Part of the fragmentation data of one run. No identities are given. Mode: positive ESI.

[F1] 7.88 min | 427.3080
427.3083[100%] 406.3145[15%] 325.2122[13%] 343.2156[12%]
170.0822[9%] 95.0854[7%] 362.3100[6%] 142.0877[5%]
407.3135[5%] 109.1037[5%] 71.0867[5%] 81.0710[4%]
140.0731[4%]

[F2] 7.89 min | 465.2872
465.2872[100%] 393.2653[44%] 321.2438[35%] 394.2692[14%]
322.2481[7%] 299.0630[5%] 225.0460[5%] 303.2315[3%]
223.0674[3%] 395.2747[2%]

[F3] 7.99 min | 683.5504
353.2698[100%] 354.2746[23%] 589.4346[9%] 681.4372[7%]
184.0753[5%] 177.1155[4%] 680.4789[4%] 133.0888[4%]

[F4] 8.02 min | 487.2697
343.2261[100%] 415.2474[92%] 416.2516[23%] 344.2276[21%]
487.2682[19%]

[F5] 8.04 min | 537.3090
537.3094[100%] 465.2875[41%] 393.2659[11%] 466.2926[10%]
449.2918[6%] 535.3678[5%] 321.2443[4%] 265.2566[3%]
467.2957[3%] 394.2695[2%]

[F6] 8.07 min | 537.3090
537.3090[100%] 465.2878[40%] 466.2908[12%] 393.2660[10%]
449.2922[4%] 321.2457[3%] 535.3658[3%] 394.2678[2%]
265.2565[2%]

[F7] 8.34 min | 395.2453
393.2626[100%] 395.2440[64%] 379.3248[40%] 284.3342[37%]
347.2604[31%] 282.3148[29%] 81.0740[27%]

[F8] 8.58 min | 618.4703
618.4695[100%] 540.0140[5%] 477.9923[2%] 184.0752[2%]

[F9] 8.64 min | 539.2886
539.2879[100%] 467.2677[35%] 537.3091[15%] 468.2702[9%]
465.2868[6%] 483.2547[4%] 395.2463[4%] 537.3754[3%]
146.9835[2%] 478.3377[2%] 469.2706[1%] 104.1086[1%]

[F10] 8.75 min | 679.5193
676.5129[100%] 677.5159[27%] 675.5097[12%]

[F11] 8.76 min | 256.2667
256.2664[100%] 84.0816[15%] 238.2562[13%] 83.0875[11%]
70.0666[9%] 97.1015[5%]

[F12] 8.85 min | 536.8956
333.1924[100%] 377.2202[74%] 289.1656[48%] 133.0882[47%]
89.0614[39%] 177.1149[29%] 140.0707[29%] 117.0915[27%]
521.2966[22%] 367.2058[21%] 85.1029[19%] 419.2310[18%]
375.2035[17%] 349.1909[17%]

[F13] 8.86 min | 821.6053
423.2771[100%] 424.2805[23%] 239.2401[14%] 821.6058[8%]
311.2623[5%] 418.3215[5%]

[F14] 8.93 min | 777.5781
777.5778[100%] 146.9831[1%] 184.0752[1%] 723.4991[1%]
599.5078[1%] 577.5267[1%]

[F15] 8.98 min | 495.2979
495.2979[100%] 423.2764[16%] 424.2793[4%] 377.2180[1%]
333.1915[1%] 257.0658[1%]

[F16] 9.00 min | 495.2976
495.2975[100%] 423.2757[17%] 424.2783[4%] 257.0656[1%]

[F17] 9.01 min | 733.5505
733.5505[100%] 184.0753[18%] 185.0786[1%]

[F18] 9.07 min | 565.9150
495.2967[100%] 496.3000[23%] 239.2391[21%] 240.2428[13%]
423.2754[9%] 145.0509[5%]

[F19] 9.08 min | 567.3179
567.3178[100%] 495.2964[30%] 496.2995[9%] 423.2751[3%]
497.3026[1%]

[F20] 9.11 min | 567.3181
567.3181[100%] 495.2965[31%] 496.2997[9%] 423.2746[3%]
497.3031[2%]

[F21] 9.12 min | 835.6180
835.6176[100%] 169.1967[1%] 184.0747[1%] 89.0607[1%]
301.2760[1%] 213.2231[1%] 437.2914[1%] 302.2811[1%]
832.6655[1%] 117.0910[1%] 133.0880[1%] 257.2514[1%]
177.1137[1%] 85.1021[1%]

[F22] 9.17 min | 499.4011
499.4004[100%] 333.1904[3%] 289.1646[1%] 117.0917[1%]

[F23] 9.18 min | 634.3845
239.2388[100%] 567.3175[53%] 217.0722[25%] 240.2424[20%]
311.2608[18%] 383.2822[16%] 145.0505[13%] 495.2965[10%]
289.0940[7%] 109.1023[5%] 95.0862[4%] 312.2645[4%]
384.2861[4%]

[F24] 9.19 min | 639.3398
639.3397[100%] 567.3182[37%] 568.3215[11%] 495.2964[7%]
569.3242[2%] 89.0606[2%] 496.2989[2%] 401.1090[2%]

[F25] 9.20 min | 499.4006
499.4005[100%] 333.1906[4%] 289.1640[2%] 389.2197[1%]
89.0602[1%] 334.1920[1%] 388.3228[1%] 184.0751[1%]
133.0880[1%] 177.1138[1%]

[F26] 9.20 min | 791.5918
791.5915[100%] 184.0748[12%] 603.5391[2%] 185.0779[2%]
604.5413[1%] 788.6179[1%] 89.0603[1%] 257.2490[1%]
258.2543[1%] 186.0796[1%]

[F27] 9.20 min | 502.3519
499.4005[100%] 500.4048[45%] 502.3524[36%] 333.1913[8%]

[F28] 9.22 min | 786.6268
184.0749[100%] 257.2499[6%] 185.0780[6%]

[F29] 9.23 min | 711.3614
711.3618[100%] 639.3400[23%] 640.3439[8%] 567.3188[5%]
473.1301[3%] 641.3455[2%] 568.3214[1%] 495.2952[1%]

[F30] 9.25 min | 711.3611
711.3613[100%] 639.3392[27%] 640.3432[9%] 567.3177[6%]
473.1297[3%] 641.3446[2%] 568.3218[2%] 239.2384[1%]
495.2965[1%]

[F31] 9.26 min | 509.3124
509.3127[100%] 437.2907[19%] 438.2943[5%] 177.1120[2%]
416.2294[2%] 71.0877[1%] 289.1594[1%] 341.1971[1%]
85.1019[1%]

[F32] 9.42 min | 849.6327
849.6336[100%] 257.2492[1%] 89.0606[1%] 847.6129[1%]
177.1148[1%] 258.2534[1%] 169.1979[1%] 846.6777[1%]
250.2554[1%]

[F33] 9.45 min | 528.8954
526.3377[100%] 525.3317[61%] 333.1873[23%] 527.3369[20%]
377.2175[14%] 133.0867[11%] 454.3172[10%] 289.1669[9%]
89.0596[8%] 421.2364[8%] 453.3164[7%] 177.1109[6%]
477.2776[5%] 422.2445[5%]

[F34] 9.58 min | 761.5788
761.5776[100%] 184.0740[88%] 185.0774[5%]

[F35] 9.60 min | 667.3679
667.3683[100%] 595.3469[28%] 596.3497[10%] 523.3254[5%]
597.3524[2%] 401.1066[2%] 524.3286[1%]

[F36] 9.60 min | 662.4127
267.2693[100%] 595.3467[55%] 217.0711[28%] 268.2725[23%]
339.2903[18%] 411.3118[17%] 145.0500[15%] 523.3249[9%]
289.0927[9%] 95.0858[5%] 412.3148[5%] 249.2580[5%]
109.1016[4%] 340.2940[4%]

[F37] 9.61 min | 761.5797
184.0740[100%] 761.5775[55%] 185.0771[5%]

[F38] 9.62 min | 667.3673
667.3677[100%] 595.3460[29%] 596.3495[10%] 523.3250[5%]
597.3514[2%] 401.1059[2%] 524.3269[2%]

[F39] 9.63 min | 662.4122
267.2690[100%] 595.3458[61%] 217.0717[26%] 268.2727[21%]
145.0502[15%] 339.2901[15%] 411.3107[15%] 523.3259[10%]
289.0916[7%] 249.2581[5%] 412.3141[5%] 95.0860[5%]
109.1010[5%] 340.2954[4%]

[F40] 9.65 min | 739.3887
739.3886[100%] 667.3676[20%] 668.3704[8%] 595.3461[4%]
473.1273[3%] 669.3745[2%] 597.4884[1%] 596.3489[1%]
184.0727[1%] 267.2692[1%]

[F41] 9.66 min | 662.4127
267.2686[100%] 595.3459[54%] 268.2730[21%] 217.0708[18%]
339.2910[13%] 157.1234[12%] 411.3123[10%] 145.0494[10%]
523.3233[10%] 644.5103[7%] 289.0925[7%] 95.0858[5%]
249.2606[5%] 109.1008[5%]

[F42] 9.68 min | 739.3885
739.3885[100%] 667.3671[22%] 668.3704[8%] 595.3451[4%]
473.1272[2%] 669.3734[2%] 596.3494[1%] 184.0735[1%]
597.4891[1%] 267.2690[1%]

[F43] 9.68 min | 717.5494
717.5493[100%] 536.5043[12%] 267.2688[5%] 537.5069[4%]
554.5163[4%] 282.2809[3%] 184.0730[2%] 272.2594[2%]
555.5195[1%] 217.0708[1%] 339.2898[1%] 411.3124[1%]
264.2692[1%] 715.5311[1%]

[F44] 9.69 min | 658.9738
655.9543[100%] 157.1225[77%] 655.4490[76%] 656.4548[57%]
267.2700[37%] 99.0808[26%] 215.1648[23%] 656.9580[19%]
175.1338[13%] 657.4559[13%] 233.1732[12%] 115.0750[12%]
644.5094[11%] 362.3413[11%]

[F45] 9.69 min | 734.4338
267.2690[100%] 667.3670[82%] 184.0735[79%] 268.2726[23%]
411.3115[21%] 217.0711[19%] 339.2902[18%] 595.3484[16%]
289.0923[13%] 668.3706[9%] 473.1280[9%] 732.4812[9%]
732.1490[8%] 734.4398[8%]

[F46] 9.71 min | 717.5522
717.5491[100%] 536.5041[63%] 537.5073[18%] 554.5146[18%]
282.2800[14%] 272.2587[7%] 264.2687[7%] 555.5187[6%]
538.5107[5%] 518.4923[4%]

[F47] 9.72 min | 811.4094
811.4089[100%] 808.5797[19%] 146.9820[15%] 739.3878[14%]
749.5090[11%] 809.5823[11%] 625.5170[10%] 184.0735[7%]
603.5350[5%] 740.3932[5%] 626.5194[5%] 750.5121[5%]
809.0563[4%] 545.1465[2%]

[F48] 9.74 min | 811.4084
811.4085[100%] 808.5809[49%] 146.9819[43%] 809.5853[31%]
749.5081[30%] 625.5167[28%] 750.5119[17%] 626.5186[16%]
184.0731[15%] 603.5356[15%] 739.3886[12%] 604.5391[6%]
740.3896[5%] 809.0546[4%]

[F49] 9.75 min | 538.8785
538.8785[100%] 377.2137[17%] 333.1869[11%] 537.3624[7%]
289.1591[5%] 433.2397[5%] 133.0851[4%] 378.2184[4%]
375.1995[3%] 89.0599[3%] 443.2975[3%] 483.2475[3%]
331.2089[3%] 457.3104[2%]

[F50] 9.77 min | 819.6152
819.6157[100%] 89.0602[1%] 184.0739[1%] 817.6016[1%]
133.0856[1%] 817.5593[1%] 177.1109[1%] 117.0917[1%]

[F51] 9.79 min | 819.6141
819.6142[100%] 817.6017[1%] 133.0848[1%] 184.0731[1%]
89.0595[1%] 177.1112[1%] 816.6231[1%] 117.0920[1%]
816.5699[1%] 817.5287[1%]

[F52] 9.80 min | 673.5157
673.5181[100%] 184.0733[19%] 671.4915[10%] 117.0902[6%]
335.2166[5%] 621.4120[3%] 670.3815[3%] 505.3321[3%]
389.2511[3%] 563.3695[3%] 177.1103[3%] 133.0864[3%]
670.4548[3%] 670.8854[3%]

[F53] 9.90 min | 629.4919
629.4912[100%] 117.0892[4%] 333.1884[3%] 447.2889[3%]
626.3638[2%] 621.4197[2%] 175.1314[2%] 377.2163[2%]
627.4583[2%] 505.3267[2%] 449.2783[2%] 133.0847[1%]
233.1740[1%] 439.2752[1%]

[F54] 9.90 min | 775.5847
775.5846[100%] 184.0722[7%] 389.3015[3%] 337.2728[3%]
117.0899[2%] 133.0865[2%] 175.1334[1%] 773.5811[1%]
773.5215[1%] 185.0775[1%] 392.2922[1%] 89.0592[1%]
772.5214[1%] 339.2878[1%]

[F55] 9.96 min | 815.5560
815.5536[100%] 184.0721[12%] 447.2867[10%] 505.3307[10%]
563.3710[10%] 117.0900[10%] 679.4562[8%] 621.4105[7%]
389.2479[7%] 186.1219[6%] 175.1305[6%] 737.4947[6%]
157.1018[5%] 233.1720[4%]

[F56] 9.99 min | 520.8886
184.0720[100%] 104.1048[17%] 505.3334[16%] 89.0579[12%]
447.2933[8%] 133.0853[7%] 459.2463[7%] 86.0981[6%]
373.2219[6%] 425.3147[6%] 85.1019[5%] 289.1649[5%]
427.2989[5%] 501.3669[5%]

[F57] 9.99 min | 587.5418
587.5429[100%] 585.4648[33%] 585.7212[2%]

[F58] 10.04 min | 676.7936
184.0725[100%] 267.2654[97%] 673.4929[84%] 117.0894[70%]
674.4973[44%] 447.2900[43%] 621.4113[41%] 389.2480[39%]
505.3307[38%] 133.0851[35%] 175.1324[35%] 563.3745[31%]
157.1209[29%] 115.0731[29%]

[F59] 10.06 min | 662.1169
117.0890[100%] 447.2919[75%] 563.3652[64%] 133.0846[62%]
175.1315[57%] 505.3286[54%] 432.2667[54%] 551.3322[48%]
621.4097[46%] 115.0739[42%] 233.1707[42%] 449.2671[42%]
377.2126[41%] 331.2098[40%]

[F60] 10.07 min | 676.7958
184.0704[100%] 267.2653[64%] 505.3293[38%] 117.0897[37%]
447.2859[34%] 563.3728[28%] 175.1305[27%] 621.4094[27%]
673.4884[23%] 133.0848[21%] 653.4108[20%] 157.1194[19%]
389.2518[18%] 674.5018[16%]

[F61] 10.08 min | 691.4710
688.5325[100%] 691.4739[50%] 689.5369[35%] 687.5327[19%]
184.0704[19%] 117.0894[17%] 679.4498[14%] 505.3309[12%]
563.3740[11%] 175.1319[11%] 146.0912[9%] 133.0834[9%]
333.1814[9%] 447.2884[8%]

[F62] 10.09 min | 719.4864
719.4843[100%] 538.5139[16%] 157.1203[16%] 133.0845[9%]
99.0801[6%] 717.4642[5%] 556.5278[5%] 117.0900[5%]
539.5159[5%] 177.1121[5%] 89.0583[4%] 184.0705[4%]
175.1311[4%] 233.1709[3%]

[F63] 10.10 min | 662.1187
117.0897[100%] 377.2115[74%] 621.4127[72%] 447.2891[66%]
563.3633[61%] 505.3227[61%] 89.0583[49%] 175.1291[49%]
493.2941[47%] 551.3260[41%] 435.2480[40%] 389.2407[39%]
133.0830[39%] 319.1654[38%]

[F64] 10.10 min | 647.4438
647.4487[100%] 645.4688[38%] 621.4085[35%] 117.0897[33%]
333.1853[28%] 449.2644[27%] 233.1708[25%] 505.3290[25%]
391.2238[21%] 175.1304[21%] 89.0581[19%] 447.2826[18%]
563.3621[18%] 565.3381[18%]

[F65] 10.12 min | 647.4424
647.4453[100%] 117.0900[28%] 447.2911[27%] 505.3311[23%]
333.1836[21%] 621.4053[20%] 175.1302[19%] 391.2243[18%]
563.3714[17%] 389.2435[17%] 255.2276[17%] 233.1731[16%]
439.2799[15%] 133.0840[14%]

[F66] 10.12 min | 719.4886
719.4832[100%] 157.1200[21%] 133.0843[14%] 177.1122[13%]
538.5133[12%] 184.0706[10%] 117.0891[10%] 99.0786[9%]
89.0578[7%] 349.1814[6%] 115.0731[6%] 569.3059[6%]
525.2824[6%] 556.5220[6%]

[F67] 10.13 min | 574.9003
574.9004[100%] 333.1852[9%] 563.3665[7%] 573.3828[3%]
505.3315[3%] 289.1577[3%] 571.7179[3%] 389.2091[3%]
133.0821[2%] 447.2895[2%] 213.2208[2%] 117.0897[2%]
564.3807[2%] 85.1008[2%]

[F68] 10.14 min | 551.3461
551.3481[100%] 523.3108[1%] 89.0563[1%] 177.1105[1%]
451.3032[1%]

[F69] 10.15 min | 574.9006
574.8997[100%] 333.1828[12%] 563.3732[8%] 505.3249[6%]
289.1566[6%] 389.2135[5%] 471.3253[5%] 334.1860[4%]
457.3075[4%] 564.3668[4%] 429.2759[4%] 571.7219[4%]
443.2889[3%] 571.3790[3%]

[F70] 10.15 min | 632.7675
563.3696[100%] 505.3271[99%] 621.4114[83%] 175.1296[82%]
405.2431[81%] 389.2489[77%] 629.4677[74%] 579.3660[71%]
447.2854[61%] 157.1193[55%] 417.2646[53%] 388.2410[50%]
115.0736[50%] 186.1228[49%]

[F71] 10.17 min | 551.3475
551.3476[100%] 505.3260[1%] 177.1123[1%] 257.2451[1%]
523.3139[1%] 89.0578[1%]

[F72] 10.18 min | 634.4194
634.4187[100%] 389.2440[9%] 631.4807[7%] 117.0899[7%]
447.2861[7%] 475.2979[7%] 463.2785[6%] 505.3255[6%]
446.2806[5%] 388.2363[5%] 563.3734[5%] 133.0843[5%]
621.4106[5%] 632.4794[5%]

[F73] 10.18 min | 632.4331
629.4659[100%] 447.2875[93%] 463.2816[73%] 505.3266[73%]
579.3607[67%] 405.2392[65%] 389.2460[57%] 157.1216[53%]
563.3705[53%] 117.0873[52%] 475.8010[51%] 233.1727[49%]
621.4008[46%] 417.2602[43%]

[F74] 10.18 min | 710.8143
117.0903[100%] 708.4580[93%] 133.0853[91%] 175.1312[87%]
447.2823[85%] 621.4056[78%] 563.3646[76%] 505.3215[65%]
708.2043[64%] 146.0922[63%] 177.1110[60%] 380.2422[56%]
124.0817[55%] 707.9507[52%]

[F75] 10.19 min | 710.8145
117.0889[100%] 621.4038[78%] 563.3671[66%] 157.1190[65%]
389.2438[63%] 175.1306[62%] 505.3266[59%] 679.4534[57%]
708.4586[56%] 177.1120[52%] 447.2827[48%] 89.0587[48%]
349.1769[37%] 133.0839[37%]

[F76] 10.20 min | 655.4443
655.4424[100%] 653.4640[61%] 133.0840[12%] 317.2027[11%]
349.1738[7%] 89.0588[6%] 481.2509[6%] 177.1088[5%]
393.2014[5%] 117.0885[5%] 337.2670[5%] 437.2255[5%]
389.2490[4%] 124.0796[3%]

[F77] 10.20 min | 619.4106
619.4086[100%] 539.9991[100%] 267.2639[90%] 558.0088[31%]
477.9821[28%] 475.9843[25%] 447.2878[19%] 393.9676[18%]
268.2666[16%] 455.9809[13%] 424.2679[13%] 117.0900[12%]
415.9641[12%] 339.2876[11%]

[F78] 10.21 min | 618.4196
539.9985[100%] 267.2650[54%] 477.9836[48%] 558.0081[33%]
393.9687[21%] 475.9862[21%] 455.9807[19%] 268.2722[17%]
331.9479[16%] 415.9629[16%] 117.0874[14%] 482.3088[12%]
411.3110[12%] 413.9728[12%]

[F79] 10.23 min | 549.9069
289.1583[100%] 313.1825[52%] 505.3260[48%] 427.2989[47%]
89.0577[43%] 262.2498[33%] 177.1072[29%]

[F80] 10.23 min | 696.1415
117.0895[100%] 133.0838[81%] 175.1291[77%] 505.3308[59%]
177.1093[53%] 447.2908[53%] 389.2477[48%] 679.4515[46%]
563.3665[46%] 89.0578[43%] 692.9465[36%] 115.0734[34%]
693.4659[33%] 144.0764[32%]

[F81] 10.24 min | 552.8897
552.8862[100%] 550.6205[32%] 313.1768[13%] 551.3461[11%]
289.1592[7%] 133.0852[5%] 413.2812[5%] 262.2508[5%]
427.3021[5%] 505.3290[5%] 541.4028[4%] 506.3248[4%]
177.1105[4%] 89.0570[4%]

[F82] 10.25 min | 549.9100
505.3258[100%] 89.0582[75%] 345.1847[60%] 289.1535[59%]
93.0683[57%]

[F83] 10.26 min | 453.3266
187.0337[100%] 453.3264[26%] 188.0368[13%] 205.0426[6%]

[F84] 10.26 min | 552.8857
552.8884[100%] 550.6194[51%] 313.1771[13%] 551.3431[11%]
262.2468[10%] 380.3826[7%]

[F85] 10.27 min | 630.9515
133.0825[100%] 89.0572[92%] 627.3920[88%] 446.2872[87%]
563.3652[79%] 393.1987[71%] 87.0428[69%] 447.2828[66%]
613.3538[64%] 283.1704[63%]

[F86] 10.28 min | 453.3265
187.0341[100%] 453.3268[14%] 188.0376[12%] 205.0433[7%]

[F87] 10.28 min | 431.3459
165.0886[100%] 167.0681[58%] 177.0868[29%] 151.0737[23%]
163.1106[21%] 205.1205[20%] 149.0940[17%] 429.3679[16%]
219.1376[13%] 191.1026[13%] 193.0834[12%] 207.0972[12%]
429.3181[11%] 165.0505[10%]

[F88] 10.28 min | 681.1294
184.0717[100%] 679.4440[55%] 117.0889[54%] 447.2863[46%]
505.3281[37%] 677.9561[35%] 389.2445[29%] 563.3652[26%]
609.3686[25%] 175.1298[25%] 621.4072[25%] 133.0839[23%]
380.2383[22%] 461.2843[20%]

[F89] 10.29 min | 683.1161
683.1151[100%] 447.2852[11%] 432.2663[9%] 679.4466[8%]
117.0881[7%] 133.0841[7%] 151.0832[7%] 389.2446[7%]
505.3260[7%] 461.2843[7%] 175.1293[7%] 377.2069[6%]
621.4071[6%] 563.3715[6%]

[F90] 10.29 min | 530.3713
530.3700[100%] 352.3510[9%] 505.3274[6%] 398.3552[6%]
457.3269[4%] 365.1004[3%] 89.0595[3%] 273.1623[3%]
353.3666[3%] 331.2064[2%]

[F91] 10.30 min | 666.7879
117.0894[100%] 621.4088[70%] 447.2862[69%] 563.3681[65%]
449.2653[60%] 505.3226[59%] 623.3899[49%] 175.1292[49%]
233.1714[47%] 333.1822[46%] 99.0769[45%] 438.2805[45%]
87.0420[44%] 389.2433[42%]

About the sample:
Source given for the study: food metagenome
Acquired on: maXis
Preparation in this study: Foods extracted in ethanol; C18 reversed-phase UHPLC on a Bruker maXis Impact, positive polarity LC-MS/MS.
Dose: 1x dilution
Material: food
Method: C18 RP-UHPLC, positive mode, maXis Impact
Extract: ethanol
Project: FOOD Project - Plate 1
Tags: Global FoodOmics, plate_1, simple and complex
